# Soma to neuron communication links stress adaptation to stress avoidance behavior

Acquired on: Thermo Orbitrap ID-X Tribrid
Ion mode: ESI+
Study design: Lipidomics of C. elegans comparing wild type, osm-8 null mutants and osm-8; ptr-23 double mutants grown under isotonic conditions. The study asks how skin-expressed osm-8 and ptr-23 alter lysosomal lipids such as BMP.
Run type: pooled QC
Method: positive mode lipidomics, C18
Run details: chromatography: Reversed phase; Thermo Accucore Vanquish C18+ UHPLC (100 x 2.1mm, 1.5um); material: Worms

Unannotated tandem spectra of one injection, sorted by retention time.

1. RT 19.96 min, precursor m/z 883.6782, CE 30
High, 40-100%	883.6727
Mid, 10-40%	581.4517
Low, 0-10%	109.1011, 95.0855, 641.4532, 121.1010, 559.4818, 123.1165, 175.0648, 605.4561, 97.1013, 233.2268, 185.0842, 339.1035

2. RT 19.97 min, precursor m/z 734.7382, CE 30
High, 40-100%	88.1119

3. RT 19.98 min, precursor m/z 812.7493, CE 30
High, 40-100%	88.1119
Low, 0-10%	102.1276, 276.7472, 793.0414, 342.3038, 132.9464, 158.1797

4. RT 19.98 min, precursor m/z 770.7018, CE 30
High, 40-100%	95.0851, 184.0731, 730.5170, 332.7337

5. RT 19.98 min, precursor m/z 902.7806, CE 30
High, 40-100%	95.0854, 184.0736, 603.5012, 617.5205, 105.0700, 109.1011, 587.5073
Mid, 10-40%	583.4758, 107.0854, 125.9482, 277.2172, 325.2718, 97.1014, 145.1011

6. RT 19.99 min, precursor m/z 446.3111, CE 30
High, 40-100%	88.1118, 102.1277
Mid, 10-40%	303.3306, 85.9929

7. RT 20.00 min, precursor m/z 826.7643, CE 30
High, 40-100%	102.1275, 95.0858, 109.1011, 561.4877, 201.1626, 184.0739, 135.1172
Mid, 10-40%	121.1011, 131.0855, 535.4705, 231.1751, 413.3844, 675.8365, 105.0703

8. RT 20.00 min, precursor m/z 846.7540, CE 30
High, 40-100%	184.0735, 178.0551, 141.0708

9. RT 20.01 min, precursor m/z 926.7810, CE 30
High, 40-100%	589.5169, 926.7869, 587.4995, 121.1012, 588.5051

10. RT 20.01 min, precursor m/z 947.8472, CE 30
High, 40-100%	248.0041, 160.0106

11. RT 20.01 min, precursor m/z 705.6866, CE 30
High, 40-100%	294.0318, 74.9986, 97.2957, 157.9911

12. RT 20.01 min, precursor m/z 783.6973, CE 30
High, 40-100%	184.0744, 748.3678, 403.2487

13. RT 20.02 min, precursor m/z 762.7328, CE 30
High, 40-100%	88.1119

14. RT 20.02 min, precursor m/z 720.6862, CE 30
High, 40-100%	191.3175, 169.4550, 300.4492, 187.0946, 644.6091, 162.7117

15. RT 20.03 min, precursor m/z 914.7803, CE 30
High, 40-100%	184.0730
Mid, 10-40%	575.5055, 277.2164, 135.1172, 147.1165, 576.5010, 377.4218

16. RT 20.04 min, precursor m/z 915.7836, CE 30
High, 40-100%	184.0731, 597.4900, 121.1010, 109.1013, 131.0858, 119.0856, 617.5184, 603.5259, 135.1169, 313.2745, 201.1641
Mid, 10-40%	105.0700, 97.1010, 159.1165

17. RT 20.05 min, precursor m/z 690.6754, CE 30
High, 40-100%	95.0854, 245.2281, 109.1011, 83.0855, 81.0696, 123.1170, 97.1015, 263.2358, 184.0735, 111.1167
Mid, 10-40%	394.8140, 553.0356, 308.2805

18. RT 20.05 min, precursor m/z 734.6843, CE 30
High, 40-100%	88.1119

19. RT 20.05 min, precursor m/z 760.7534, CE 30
High, 40-100%	88.1119
Mid, 10-40%	133.0862, 184.0740
Low, 0-10%	93.0482, 263.8094

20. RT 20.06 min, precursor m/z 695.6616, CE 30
High, 40-100%	102.1281, 88.1120, 159.0001, 199.8530, 288.0652

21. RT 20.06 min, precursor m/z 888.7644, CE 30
High, 40-100%	549.4877, 95.0852, 575.5041, 121.1013, 109.1013, 184.0738, 93.0696, 603.5187
Mid, 10-40%	577.5282, 102.1271

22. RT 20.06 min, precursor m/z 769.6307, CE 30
High, 40-100%	184.0727, 88.1124, 250.1388, 374.8150

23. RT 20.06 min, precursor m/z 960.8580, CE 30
High, 40-100%	102.1276, 131.1970, 100.7965, 326.5482, 434.8793, 101.8716, 127.3993

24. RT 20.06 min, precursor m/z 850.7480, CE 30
High, 40-100%	102.1279, 95.0854, 575.5051, 325.2715, 617.5491, 121.1011, 549.4886, 135.1180, 353.3016, 251.8783, 530.2951, 267.2099
Mid, 10-40%	124.1506, 563.7919

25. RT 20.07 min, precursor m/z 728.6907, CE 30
High, 40-100%	125.7389, 615.9188, 142.3513, 88.1120, 118.8127

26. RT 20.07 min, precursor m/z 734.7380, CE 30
High, 40-100%	88.1119
Low, 0-10%	162.1601, 542.2253, 217.8188

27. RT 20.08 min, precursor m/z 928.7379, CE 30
High, 40-100%	609.4858, 121.1013, 325.2723, 131.0860, 119.0859, 117.0701, 147.1176, 201.1644, 135.1170, 105.0701, 109.1009, 184.0726, 121.8711
Mid, 10-40%	107.0859

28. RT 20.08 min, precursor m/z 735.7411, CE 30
High, 40-100%	88.1120
Mid, 10-40%	220.8472, 101.2680

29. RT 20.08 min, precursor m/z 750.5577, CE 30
High, 40-100%	88.1119
Low, 0-10%	437.3648, 102.1279

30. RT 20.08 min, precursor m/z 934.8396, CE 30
High, 40-100%	617.5430, 618.5654, 602.5255, 603.5255, 396.7810, 669.3714

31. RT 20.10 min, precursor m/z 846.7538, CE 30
High, 40-100%	235.2918, 184.0738, 800.4630, 128.8454, 526.1464

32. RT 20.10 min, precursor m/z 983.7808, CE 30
High, 40-100%	576.5502, 296.2962, 311.3150, 353.5059, 287.4393, 203.3892

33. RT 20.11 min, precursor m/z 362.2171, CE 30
High, 40-100%	88.1118
Mid, 10-40%	182.0466, 95.0927, 337.8617, 99.1273

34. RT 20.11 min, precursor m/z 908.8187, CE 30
High, 40-100%	107.0848, 101.0776, 591.5292, 641.4644, 589.5142, 145.1021, 243.1711, 109.1008, 135.1174, 95.0853

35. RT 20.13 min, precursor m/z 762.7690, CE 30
High, 40-100%	102.1275

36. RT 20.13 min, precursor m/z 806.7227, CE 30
High, 40-100%	184.0737, 122.0763, 361.2258, 297.3476, 316.7215

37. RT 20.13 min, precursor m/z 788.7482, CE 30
High, 40-100%	88.1119
Mid, 10-40%	184.0738
Low, 0-10%	366.7223, 292.8587, 92.9937

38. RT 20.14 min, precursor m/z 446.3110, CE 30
High, 40-100%	88.1118, 102.1276
Mid, 10-40%	250.9420, 386.6428, 174.2576, 80.4190

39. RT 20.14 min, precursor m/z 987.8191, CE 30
High, 40-100%	653.3098, 198.8812, 378.8275, 318.8715, 143.0391

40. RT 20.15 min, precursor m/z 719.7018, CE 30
High, 40-100%	111.1170, 97.1013, 95.0856, 83.0855, 109.1011, 123.1172, 81.0700, 85.1011, 88.1123, 279.2316
Mid, 10-40%	225.8387, 555.0953, 125.1322, 261.2220

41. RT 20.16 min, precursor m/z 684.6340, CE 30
High, 40-100%	684.6326
Low, 0-10%	88.1117, 445.3923, 470.1129, 76.0711, 490.1502, 92.9490

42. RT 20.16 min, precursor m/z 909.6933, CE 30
High, 40-100%	909.6984
Low, 0-10%	607.4670, 95.0855, 339.2619, 319.0317, 868.3339, 507.9305, 105.0700

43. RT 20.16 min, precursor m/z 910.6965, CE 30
High, 40-100%	910.7014
Low, 0-10%	642.4521, 143.0638, 575.4908, 800.2020, 829.5980, 325.0989

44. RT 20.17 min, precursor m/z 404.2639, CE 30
High, 40-100%	88.1119
Mid, 10-40%	102.1272
Low, 0-10%	66.1371, 69.6606, 178.9128

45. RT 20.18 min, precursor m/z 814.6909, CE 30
High, 40-100%	184.0732, 547.4785, 88.1117, 89.0970

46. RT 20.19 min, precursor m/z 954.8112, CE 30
High, 40-100%	145.1007, 199.2064, 652.8623, 127.4167

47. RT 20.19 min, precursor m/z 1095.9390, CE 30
High, 40-100%	310.3097, 587.5389, 285.1855, 340.2984, 307.3020, 785.5100

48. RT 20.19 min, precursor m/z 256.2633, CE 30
High, 40-100%	256.2628
Mid, 10-40%	53.0831
Low, 0-10%	69.1004, 194.0083

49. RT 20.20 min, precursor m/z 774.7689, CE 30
High, 40-100%	88.1119

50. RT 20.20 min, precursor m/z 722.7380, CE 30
High, 40-100%	88.1118
Mid, 10-40%	125.1950, 528.9813, 156.8817, 100.6097

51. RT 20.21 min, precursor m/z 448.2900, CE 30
High, 40-100%	88.1118
Mid, 10-40%	102.1273
Low, 0-10%	131.7639, 241.3525, 113.9561

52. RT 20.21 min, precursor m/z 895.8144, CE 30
High, 40-100%	95.0855, 578.5273, 109.1006, 590.5306, 577.5181, 121.1011
Mid, 10-40%	357.8693, 500.9258, 317.2796, 187.1467

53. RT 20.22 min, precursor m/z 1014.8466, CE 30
High, 40-100%	607.5573, 606.5511, 605.5527
Mid, 10-40%	310.3103, 311.3139, 109.1017, 119.1129

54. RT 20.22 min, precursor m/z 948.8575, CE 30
High, 40-100%	154.0728, 349.8542

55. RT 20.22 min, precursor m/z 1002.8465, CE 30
High, 40-100%	502.0283, 424.2076, 562.2243, 305.8601, 173.0924, 309.0829, 146.9678

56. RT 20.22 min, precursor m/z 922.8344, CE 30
High, 40-100%	621.4828, 602.5222, 603.5118, 109.1008, 134.8354, 699.5185

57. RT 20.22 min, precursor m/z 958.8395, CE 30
High, 40-100%	859.1851, 307.6831, 391.1468, 742.0071

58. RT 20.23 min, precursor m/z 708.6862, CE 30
High, 40-100%	88.1122, 500.3695, 607.3947, 389.7415, 663.4613, 360.8512

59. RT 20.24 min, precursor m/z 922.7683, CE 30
High, 40-100%	922.7554, 154.1662, 547.0634, 623.5114

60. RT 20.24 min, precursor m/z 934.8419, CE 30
High, 40-100%	617.5511, 633.4894, 603.5338, 109.1012, 375.0945, 423.3059, 667.1485, 107.0852, 829.5307
Mid, 10-40%	296.9343

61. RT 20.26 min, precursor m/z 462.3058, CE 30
High, 40-100%	88.1119, 102.1274
Mid, 10-40%	175.0275
Low, 0-10%	407.2176

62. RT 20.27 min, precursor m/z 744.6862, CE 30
High, 40-100%	305.2496, 97.1012, 111.1167, 287.2331, 95.0854, 83.0855, 546.5869, 536.5062, 221.1524, 93.0699, 603.5409, 639.9371, 278.7169, 113.9425

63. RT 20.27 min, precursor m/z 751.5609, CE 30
High, 40-100%	88.1119
Low, 0-10%	89.1152, 507.4423, 467.4077, 535.4733, 102.1277

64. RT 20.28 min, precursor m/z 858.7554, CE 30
High, 40-100%	95.0856, 651.5380, 135.1162, 206.8591

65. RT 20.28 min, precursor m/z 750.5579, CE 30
High, 40-100%	88.1119

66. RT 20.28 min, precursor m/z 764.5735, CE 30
High, 40-100%	102.1275
Low, 0-10%	88.1120, 563.5051

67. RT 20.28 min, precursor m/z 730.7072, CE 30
High, 40-100%	339.2913, 88.1118, 95.0856, 109.1010, 83.0855, 97.1010, 291.8921, 79.9906, 425.5210, 103.9793, 195.1343, 295.8690, 204.2443

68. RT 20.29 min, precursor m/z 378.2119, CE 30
High, 40-100%	88.1119, 74.0964, 97.1201, 256.9448
Mid, 10-40%	87.8864, 101.9639

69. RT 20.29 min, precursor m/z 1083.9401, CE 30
High, 40-100%	589.5549, 207.3591, 258.0908, 530.4318

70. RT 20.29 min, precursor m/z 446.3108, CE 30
High, 40-100%	88.1119
Mid, 10-40%	102.1275
Low, 0-10%	305.3197, 226.8577

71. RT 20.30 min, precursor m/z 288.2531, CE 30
High, 40-100%	106.0859, 88.0755
Mid, 10-40%	227.1989, 288.2531

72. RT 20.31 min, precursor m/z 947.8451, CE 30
High, 40-100%	616.5384, 109.1012, 135.1175, 107.0854, 163.1468, 893.7612, 615.5406
Mid, 10-40%	632.5652, 167.1142, 282.6879, 361.8746, 238.9891, 221.8439

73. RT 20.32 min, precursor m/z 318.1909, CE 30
High, 40-100%	88.1119, 65.4254, 87.1933, 116.0256

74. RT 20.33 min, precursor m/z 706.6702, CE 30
High, 40-100%	97.1011, 263.2371, 245.2269, 111.1168, 83.0854, 81.0698, 95.0855
Mid, 10-40%	125.1323, 109.1011, 135.1182, 607.4027, 102.1276, 191.1781, 551.3256

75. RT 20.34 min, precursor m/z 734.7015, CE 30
High, 40-100%	705.7172, 363.8901, 102.1273, 88.1119, 582.1971, 466.0362, 436.6510

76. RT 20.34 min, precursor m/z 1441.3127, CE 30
High, 40-100%	656.7948, 981.5687, 301.2520, 276.7167

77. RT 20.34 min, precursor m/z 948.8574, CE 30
High, 40-100%	603.5389, 303.8674, 172.5953, 570.2747, 153.2742, 187.5722, 136.8003

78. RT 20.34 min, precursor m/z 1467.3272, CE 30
High, 40-100%	187.0811, 630.9666, 213.2490, 267.8797

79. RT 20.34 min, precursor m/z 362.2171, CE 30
High, 40-100%	88.1120, 102.1275, 178.4672, 280.4663
Mid, 10-40%	68.9195, 161.2566, 80.4953

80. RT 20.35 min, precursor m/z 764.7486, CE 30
High, 40-100%	88.1119
Mid, 10-40%	102.1275

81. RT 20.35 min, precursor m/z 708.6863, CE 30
High, 40-100%	551.3313, 495.2646, 88.1120, 227.2040, 402.9236, 390.8399

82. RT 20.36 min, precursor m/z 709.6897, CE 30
High, 40-100%	88.1125, 602.9183, 99.3315, 95.5073

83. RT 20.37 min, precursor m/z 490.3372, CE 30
High, 40-100%	88.1117
Mid, 10-40%	102.1278
Low, 0-10%	57.0560, 310.0822

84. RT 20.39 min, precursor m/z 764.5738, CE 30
High, 40-100%	88.1119
Mid, 10-40%	102.1275

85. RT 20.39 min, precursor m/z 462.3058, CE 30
High, 40-100%	88.1119, 102.1272
Mid, 10-40%	278.9998, 282.0914

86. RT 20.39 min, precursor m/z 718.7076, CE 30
High, 40-100%	95.0852, 111.1169, 170.1863, 140.1191

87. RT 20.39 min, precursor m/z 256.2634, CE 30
High, 40-100%	256.2632
Mid, 10-40%	128.4153, 133.0709, 134.6930, 77.6720

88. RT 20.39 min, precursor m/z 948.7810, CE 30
High, 40-100%	626.5203, 119.0858, 121.1013, 107.0855, 625.5222, 133.1009, 287.2374, 627.5280, 109.1008, 105.0689, 161.1331, 649.5299
Mid, 10-40%	135.1162, 535.9463

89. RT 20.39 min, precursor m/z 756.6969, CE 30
High, 40-100%	497.4437, 496.4443, 479.2867, 410.2303

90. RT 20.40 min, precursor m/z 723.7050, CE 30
High, 40-100%	565.5451, 97.1011, 422.3863, 665.7218, 484.1325

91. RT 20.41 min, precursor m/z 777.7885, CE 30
High, 40-100%	102.1275
Low, 0-10%	549.4894, 103.1308, 493.4265, 521.4586, 535.4720, 95.0852, 109.1010
